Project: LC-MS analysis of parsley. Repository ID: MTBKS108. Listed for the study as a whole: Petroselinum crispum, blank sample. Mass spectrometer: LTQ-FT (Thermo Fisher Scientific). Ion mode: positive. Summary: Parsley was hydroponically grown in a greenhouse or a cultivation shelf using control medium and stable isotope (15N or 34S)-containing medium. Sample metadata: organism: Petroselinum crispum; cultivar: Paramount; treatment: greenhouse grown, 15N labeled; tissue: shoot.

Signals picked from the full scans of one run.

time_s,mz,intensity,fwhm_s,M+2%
312,183.0861,3.6e4,70,-
312,172.1694,3.3e4,28,-
312,271.0596,1.4e4,105,-
316,225.0966,1.4e4,145,-
318,227.9824,1.7e4,250,-
328,391.2834,4.4e4,255,-
340,199.9876,2.0e4,204,-
353,392.2868,1.2e4,246,-
356,198.1850,1.4e4,252,-
359,266.2322,2.2e4,238,-
365,287.2213,1.5e4,250,-
418,249.2057,2.7e4,240,-
456,436.3410,2.2e4,244,-
461,294.2634,1.3e4,216,-
525,324.2060,2.7e4,258,-
561,226.0489,2.3e4,12,-
569,423.9545,7.4e4,42,-
575,210.0720,6.5e4,59,-
578,146.0298,5.4e4,41,-
580,266.0165,1.9e5,46,-
580,169.0456,1.1e5,54,-
580,283.0255,9.5e4,49,-
585,267.0125,1.7e5,46,-
585,394.9730,7.4e4,48,-
585,199.0383,6.9e4,46,-
587,299.0031,7.6e4,32,-
587,194.0591,5.2e4,35,-
587,171.9911,5.0e4,35,-
590,218.9834,9.7e4,48,-
590,174.0246,6.8e4,48,-
590,371.9570,5.9e4,23,-
594,369.9238,7.7e4,38,-
598,167.0126,2.0e5,35,-
598,234.9609,1.0e5,38,-
598,439.9337,9.9e4,42,-
598,239.9660,8.8e4,35,-
598,483.9031,7.8e4,35,-
601,296.9706,1.8e5,28,-
601,190.0021,1.3e5,38,-
601,185.0231,9.9e4,52,-
601,285.9713,5.7e4,32,-
601,217.9972,5.5e4,23,-
604,208.0392,1.9e5,38,-
604,162.0075,5.5e4,38,-
623,391.2835,2.7e4,36,-
623,249.2052,1.9e4,33,-
627,149.1067,4.2e4,17,-
630,324.2060,2.2e4,33,-
630,172.1693,1.6e4,33,-
641,308.9801,1.9e4,19,-
646,610.7189,8.2e4,22,-
646,526.7574,8.0e4,22,-
646,546.7280,6.5e4,18,-
650,325.1773,1.5e4,43,-
655,631.6654,5.2e4,22,-
659,716.6098,2.1e5,22,-
659,634.6475,2.0e5,22,-
659,466.7244,1.9e5,17,-
659,550.6862,1.9e5,22,-
659,718.6082,1.8e5,22,-
659,212.8423,1.6e5,17,-
659,382.7627,1.6e5,17,-
659,298.8009,1.2e5,22,-
659,591.6679,6.3e4,12,-
659,287.1618,4.8e4,57,-
659,245.1150,2.0e4,43,-
663,800.5730,2.0e5,22,-
663,802.5705,1.6e5,22,-
663,884.5325,1.3e5,22,-
663,970.4923,9.5e4,17,-
668,203.0270,4.5e4,37,-
668,429.2399,3.6e4,68,-
668,221.0425,2.0e4,58,-
672,753.6319,1.7e5,25,-
672,358.8342,9.6e4,30,-
672,963.5365,9.3e4,23,-
672,526.7576,9.2e4,27,-
672,694.6808,8.7e4,30,-
672,778.6427,8.5e4,49,-
672,696.6807,6.7e4,52,-
672,864.6044,6.3e4,18,-
672,619.7060,6.0e4,12,-
672,780.6407,5.9e4,52,-
672,703.6671,5.4e4,18,-
672,660.6844,4.3e4,18,-
672,661.6825,4.3e4,22,-
672,628.1926,3.9e4,30,-
672,787.6253,3.7e4,18,-
672,711.1512,2.2e4,22,-
672,190.9121,2.0e4,49,-
676,1048.4919,1.5e5,25,56
676,837.5922,1.4e5,28,-
676,442.7958,1.1e5,30,-
676,610.7178,9.3e4,32,-
676,862.6041,7.2e4,25,-
676,921.5502,6.7e4,25,-
676,1216.4254,4.6e4,18,-
676,1134.4395,4.3e4,22,-
676,528.7556,3.9e4,53,-
676,444.7937,3.6e4,27,-
676,627.1923,3.2e4,22,-
676,1133.4514,3.1e4,15,-
676,381.0438,2.1e4,39,-
676,753.1375,2.1e4,22,-
680,968.4995,1.3e5,40,-
680,840.5778,9.6e4,23,-
680,274.8734,6.6e4,34,-
680,920.5567,3.9e4,25,-
682,714.6462,1.9e5,25,-
682,882.5677,1.7e5,30,-
682,886.5377,1.5e5,14,-
682,672.6551,1.3e5,14,-
682,1052.4629,1.1e5,27,-
682,756.6156,1.1e5,14,-
682,797.6049,1.1e5,22,-
682,839.5823,1.0e5,30,-
682,1054.4639,1.0e5,14,-
682,755.6218,9.7e4,18,-
682,671.6588,9.2e4,18,-
682,799.5942,8.0e4,14,-
682,972.4921,6.4e4,31,-
682,1089.4701,4.3e4,18,-
682,570.8254,3.9e4,30,-
682,662.6842,3.6e4,22,-
682,263.0525,2.7e4,58,-
682,796.1047,2.4e4,28,-
686,798.6086,2.0e5,25,-
686,630.6890,1.9e5,21,-
686,168.9299,1.8e5,40,-
686,585.7122,1.7e5,25,-
686,668.6720,1.6e5,25,-
686,752.6337,1.3e5,35,-
686,584.7133,1.3e5,25,-
686,462.7666,1.3e5,28,-
686,836.5940,9.6e4,25,-
686,1005.5159,7.7e4,22,-
686,612.7168,5.6e4,30,-
686,1047.4907,4.1e4,25,-
686,1175.4360,2.9e4,14,-
686,671.1737,2.7e4,22,-
686,318.9399,2.3e4,17,-
690,546.7282,1.5e5,28,-
690,622.6816,8.3e4,13,-
690,378.8045,7.0e4,32,-
690,749.6153,6.3e4,10,-
690,294.8426,4.1e4,25,-
690,170.9281,3.0e4,50,-
693,366.7771,1.1e5,12,-
693,229.1097,7.5e4,16,-
699,219.0266,1.3e5,14,-
699,179.1069,6.1e4,11,-
703,529.1425,1.3e5,13,-
709,185.0701,1.3e5,12,-
712,764.3132,1.2e5,14,-
714,519.2305,1.0e5,11,-
716,381.0441,4.9e4,34,-
724,135.0781,4.6e4,15,-
733,303.1413,5.8e4,13,-
735,311.1222,1.2e5,15,-
738,273.1311,4.5e4,19,-
740,523.2008,1.1e5,26,-
742,219.0263,9.7e4,40,-
745,249.0369,7.0e4,42,-
747,725.2098,1.6e5,15,-
747,267.1202,9.2e4,21,-
747,281.0627,7.8e4,17,-
750,866.3322,1.1e5,19,-
750,163.0599,7.2e4,41,-
752,204.0864,1.3e5,77,-
752,669.2432,1.2e5,14,-
752,864.3181,7.5e4,14,-
755,505.1746,1.9e5,14,-
755,1047.2977,1.8e5,14,-
755,885.2459,1.2e5,17,-
755,649.2168,1.1e5,14,-
755,487.1649,9.4e4,12,-
755,207.1381,6.3e4,15,-
755,355.1236,4.8e4,9,-
755,441.1002,3.5e4,17,-
757,221.0647,2.5e4,14,-
759,659.2574,1.6e5,10,-
759,463.1760,4.5e4,17,-
759,324.2070,2.9e4,81,-
761,315.1281,2.1e5,17,-
761,857.2504,7.9e4,12,-
761,153.0755,6.7e4,19,-
761,697.2055,4.8e4,10,-
761,193.0703,2.3e4,21,-
763,332.1543,1.1e5,15,-
763,629.2496,7.6e4,10,-
765,695.1977,5.6e4,15,-
765,249.1355,3.8e4,8,-
767,851.2028,2.6e4,9,-
767,222.0965,1.5e4,11,-
769,223.0801,1.6e4,14,-
772,351.0681,1.8e5,12,-
772,323.0732,1.1e5,14,-
772,330.1388,1.1e5,11,-
772,627.2353,3.8e4,12,-
772,249.2059,2.7e4,43,-
774,295.1017,1.0e5,19,-
774,285.1179,7.5e4,18,-
774,302.1442,6.0e4,12,-
778,225.0966,8.1e4,131,-
778,477.1959,4.2e4,12,-
783,286.0917,1.2e5,12,-
783,1189.4134,5.4e4,28,-
783,457.1535,3.2e4,22,-
786,363.0684,2.1e5,18,-
786,1027.3555,1.6e5,22,-
786,847.2932,1.1e5,28,-
786,811.2690,1.1e5,15,-
786,687.1752,9.8e4,12,-
786,307.1018,9.5e4,20,-
786,384.1487,7.5e4,17,-
786,666.2442,7.0e4,17,-
786,829.2837,7.0e4,15,-
786,1369.4667,5.5e4,20,-
786,205.0898,1.7e4,27,-
789,388.1811,2.1e5,20,-
789,525.1212,1.7e5,20,-
789,504.1914,1.7e5,20,-
789,1009.3464,5.0e4,14,-
789,1198.4090,4.7e4,18,-
789,381.0433,3.4e4,18,-
792,705.1837,1.7e5,22,-
792,684.2555,1.5e5,24,-
792,846.3096,6.2e4,19,-
792,1117.3921,4.8e4,14,-
792,433.1659,3.2e4,30,-
795,1026.3701,6.3e4,21,-
795,1048.2989,2.5e4,18,-
800,1065.3102,1.4e5,18,-
800,1386.4883,5.8e4,29,-
800,1046.4025,3.2e4,20,-
802,738.1512,7.4e4,23,-
802,712.2018,4.3e4,15,-
804,523.2096,6.5e4,20,-
804,783.2119,6.1e4,12,-
804,221.0422,2.4e4,25,-
807,864.3164,1.3e5,23,-
807,886.2479,3.2e4,15,-
807,149.0702,2.8e4,39,-
810,588.0970,5.1e4,18,-
810,477.1534,2.0e4,36,-
812,231.0262,1.2e5,18,-
812,210.0969,7.3e4,15,-
812,252.1073,5.7e4,15,-
812,253.1279,5.2e4,12,-
812,291.0475,3.7e4,18,-
816,630.1058,1.0e5,18,-
816,607.1683,6.1e4,15,-
818,167.0912,8.9e4,16,-
818,257.0910,7.0e4,12,-
818,644.0913,3.2e4,16,-
822,224.0760,4.1e4,18,-
822,165.0758,1.4e4,27,-
825,487.0689,1.0e5,15,-
825,225.0602,1.0e5,24,-
825,270.1180,9.3e4,29,-
828,207.0496,2.0e5,24,-
828,189.0392,5.4e4,21,-
828,248.0763,4.9e4,12,-
834,864.3166,1.3e5,8,-
834,355.1222,6.2e4,20,-
834,372.1492,4.7e4,26,-
834,351.0682,4.3e4,18,-
834,330.1376,3.4e4,18,-
836,137.0806,9.0e4,17,-
836,178.1070,6.6e4,20,-
836,369.1520,5.5e4,19,-
839,242.1234,1.7e5,14,-
839,341.1566,1.5e5,9,-
842,301.1616,2.0e5,9,-
842,367.1730,1.8e5,9,-
842,485.0976,1.7e5,11,-
842,339.1416,1.2e5,9,-
842,160.1097,9.9e4,9,-
842,119.0832,8.6e4,9,-
842,284.0970,7.6e4,18,-
842,305.0266,6.9e4,18,-
845,461.1995,1.3e5,21,-
845,314.1435,9.9e4,18,-
845,356.1191,9.4e4,18,-
845,357.1508,9.0e4,14,-
845,307.0786,7.0e4,11,-
845,256.1389,5.0e4,27,-
845,659.1438,4.1e4,18,-
848,335.0741,6.7e4,16,-
850,253.0634,6.4e4,15,-
850,247.0212,5.8e4,13,-
850,254.1231,4.3e4,18,-
855,191.0678,3.6e4,13,-
857,275.0887,3.5e4,16,-
857,217.1329,2.8e4,14,-
860,323.1096,1.8e5,26,-
860,347.0818,6.1e4,36,-
863,337.1748,1.4e4,28,-
866,223.0596,5.8e4,23,-
866,205.0340,2.2e4,28,-
869,447.0157,1.1e5,23,-
869,250.0917,5.0e4,21,-
869,207.0990,4.8e4,28,-
869,353.0823,2.7e4,22,-
869,265.0898,2.7e4,18,-
869,449.0835,1.6e4,22,-
869,223.0443,1.5e4,20,-
873,564.1759,2.0e5,28,11
873,585.1051,1.9e5,31,12
876,355.1614,2.9e4,46,-
876,287.0891,1.9e4,15,-
876,491.1728,1.7e4,68,-
878,355.0817,8.8e4,23,-
878,252.1566,2.0e4,26,-
880,649.2165,2.6e4,49,-
880,381.0408,1.6e4,17,-
886,149.0703,1.8e4,86,-
888,357.1468,6.4e4,25,-
888,245.0550,1.6e4,28,-
892,493.1703,8.7e4,20,-
892,151.0551,8.1e4,20,-
892,243.1483,5.2e4,49,-
892,375.1078,3.7e4,29,-
892,221.0420,2.1e4,45,-
892,687.1735,1.7e4,15,-
892,284.1337,1.7e4,36,-
894,382.0823,4.5e4,101,-
894,666.2433,3.2e4,50,-
894,531.0608,2.3e4,31,-
894,664.2314,1.6e4,47,-
898,249.0369,1.6e4,29,-
901,702.2641,7.0e4,69,-
901,263.0160,5.6e4,38,-
901,704.2169,2.8e4,75,-
901,531.0665,2.1e4,35,-
904,723.1925,5.0e4,47,-
904,383.0780,2.6e4,64,-
907,242.0867,4.0e4,75,-
907,200.1126,3.7e4,218,-
911,365.1046,1.7e4,97,-
917,589.0686,6.6e4,54,-
917,573.1056,6.5e4,50,-
917,543.1327,1.9e4,45,-
917,380.9738,1.4e4,43,-
917,588.0603,1.3e4,47,-
921,552.1760,6.5e4,54,-
921,522.2019,3.2e4,82,-
921,751.1311,2.3e4,39,-
921,226.1282,2.1e4,128,-
921,311.1090,1.4e4,111,-
925,409.0187,4.0e4,39,-
925,621.0504,2.5e4,37,-
925,429.0307,2.3e4,36,-
925,619.0399,2.3e4,29,-
925,228.1074,1.6e4,48,-
930,621.0575,2.7e4,39,-
930,402.0869,2.6e4,33,-
930,630.9993,2.5e4,26,-
933,423.0162,7.6e4,36,-
933,438.9795,7.2e4,36,-
933,647.0751,1.5e4,22,-
937,238.0919,2.2e4,22,-
937,894.3017,1.5e4,29,-
941,437.9714,2.5e4,44,-
947,193.0340,3.6e4,54,-
965,257.0783,1.8e4,47,-
968,379.9677,1.6e4,20,-
978,436.3446,1.2e4,30,-
998,293.0078,1.3e4,51,-
1004,531.0638,1.7e4,70,-
1004,363.9950,1.3e4,46,-
1007,296.1696,1.5e4,80,-
1007,289.0674,1.3e4,78,-
1014,322.9690,1.4e4,42,-
1023,461.1991,1.6e4,64,-
1026,409.2782,1.3e4,28,-
1042,436.3404,1.3e4,58,-
1045,234.0969,1.4e4,58,-
1052,145.0493,5.2e4,431,-
1060,680.2202,1.6e4,61,-
1063,304.2474,1.3e4,41,-
1104,261.0859,2.4e4,47,-
1104,307.0784,2.0e4,53,-
1107,177.0391,3.9e4,85,-
1107,284.1700,1.4e4,82,-
1107,172.0732,1.4e4,70,-
1107,194.0657,1.3e4,94,-
1114,204.0863,4.0e4,417,-
1121,256.1385,1.8e4,69,-
1140,359.1091,1.5e4,36,-
1147,421.1823,2.4e4,62,-
1160,1381.1394,1.3e4,36,-
1163,525.1927,3.4e4,90,-
1198,316.1597,4.8e4,25,-
1198,481.2036,4.7e4,29,-
1198,337.0888,3.9e4,29,-
1217,522.2013,8.2e4,17,-
1217,543.1317,2.5e4,14,-
1217,687.2449,2.3e4,11,-
1220,324.2064,3.2e4,1395,-
